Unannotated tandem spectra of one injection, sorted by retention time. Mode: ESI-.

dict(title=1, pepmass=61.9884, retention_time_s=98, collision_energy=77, peaks={61.988: 100, 45.994: 8})

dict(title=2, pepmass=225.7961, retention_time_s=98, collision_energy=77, peaks={125.900: 100, 123.902: 34, 127.897: 28, 225.797: 20, 117.009: 6, 91.877: 6})

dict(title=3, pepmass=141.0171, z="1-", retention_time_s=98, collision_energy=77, peaks={59.014: 100})

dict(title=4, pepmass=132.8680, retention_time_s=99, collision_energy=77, peaks={132.868: 100, 65.015: 8, 91.935: 3, 67.930: 2, 52.908: 2, 90.057: 2, 60.027: 2})

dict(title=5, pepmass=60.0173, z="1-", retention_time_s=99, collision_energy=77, peaks={60.017: 100, 59.985: 2})

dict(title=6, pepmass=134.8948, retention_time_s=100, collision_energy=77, peaks={134.895: 100, 99.926: 16, 42.971: 2})

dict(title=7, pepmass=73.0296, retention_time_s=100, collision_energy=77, peaks={73.030: 100})

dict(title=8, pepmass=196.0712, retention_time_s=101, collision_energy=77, peaks={107.037: 100, 194.033: 72, 57.076: 71, 73.943: 64, 73.912: 63, 48.932: 62})

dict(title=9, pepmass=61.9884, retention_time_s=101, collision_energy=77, peaks={61.988: 100, 45.994: 6})

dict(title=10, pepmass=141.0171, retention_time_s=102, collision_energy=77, peaks={59.014: 100})

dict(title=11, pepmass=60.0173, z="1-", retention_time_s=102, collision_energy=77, peaks={60.017: 100, 59.985: 1})

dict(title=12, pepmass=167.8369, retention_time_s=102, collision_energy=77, peaks={132.868: 100, 167.837: 10})

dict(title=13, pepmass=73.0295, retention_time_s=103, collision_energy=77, peaks={73.030: 100})

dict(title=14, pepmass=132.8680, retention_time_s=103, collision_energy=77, peaks={132.868: 100, 65.015: 3, 106.042: 3, 117.098: 2, 84.896: 2})

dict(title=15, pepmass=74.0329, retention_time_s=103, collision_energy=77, peaks={74.033: 100, 40.564: 7, 55.877: 5, 54.078: 5, 63.124: 5, 44.136: 5})

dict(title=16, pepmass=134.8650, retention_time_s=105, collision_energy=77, peaks={134.866: 100, 99.926: 7, 72.066: 2})

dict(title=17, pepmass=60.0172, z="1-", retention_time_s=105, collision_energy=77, peaks={60.017: 100, 59.986: 1})

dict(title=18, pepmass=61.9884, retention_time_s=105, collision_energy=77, peaks={61.988: 100, 45.994: 10})

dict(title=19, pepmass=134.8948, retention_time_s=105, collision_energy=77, peaks={134.895: 100, 99.926: 19, 60.003: 4})

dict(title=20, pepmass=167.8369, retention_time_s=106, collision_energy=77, peaks={132.868: 100, 167.837: 11, 150.057: 4})

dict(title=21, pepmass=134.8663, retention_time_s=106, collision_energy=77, peaks={134.866: 100, 99.926: 5, 110.074: 1})

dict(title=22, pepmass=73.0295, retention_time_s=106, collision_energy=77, peaks={73.030: 100})

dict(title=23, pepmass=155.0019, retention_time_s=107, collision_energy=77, peaks={63.324: 100})

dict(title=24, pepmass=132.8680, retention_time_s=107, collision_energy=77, peaks={132.868: 100, 65.015: 3, 106.042: 2, 73.030: 1, 86.008: 1})

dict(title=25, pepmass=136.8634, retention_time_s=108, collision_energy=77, peaks={136.863: 100, 99.926: 5})

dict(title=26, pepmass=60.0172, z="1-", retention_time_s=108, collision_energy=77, peaks={60.017: 100})

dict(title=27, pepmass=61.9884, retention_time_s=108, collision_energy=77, peaks={61.988: 100, 45.994: 8})

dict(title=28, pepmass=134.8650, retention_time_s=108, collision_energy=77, peaks={134.866: 100, 99.926: 5, 47.984: 1, 105.075: 1})

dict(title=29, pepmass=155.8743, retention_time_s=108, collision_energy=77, peaks={57.976: 100, 155.875: 35, 43.049: 10, 77.045: 9, 137.865: 9, 127.094: 8})

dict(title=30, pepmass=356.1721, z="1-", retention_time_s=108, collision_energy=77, peaks={61.989: 100, 85.373: 97, 53.278: 90, 73.226: 86, 71.292: 84})

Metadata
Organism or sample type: Escherichia coli
Instrument: Thermo Orbitrap Exploris 240
This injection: time: 4 h; treatment: untreated growth control; strain: clinical isolate; material: bacterial cell pellet
Data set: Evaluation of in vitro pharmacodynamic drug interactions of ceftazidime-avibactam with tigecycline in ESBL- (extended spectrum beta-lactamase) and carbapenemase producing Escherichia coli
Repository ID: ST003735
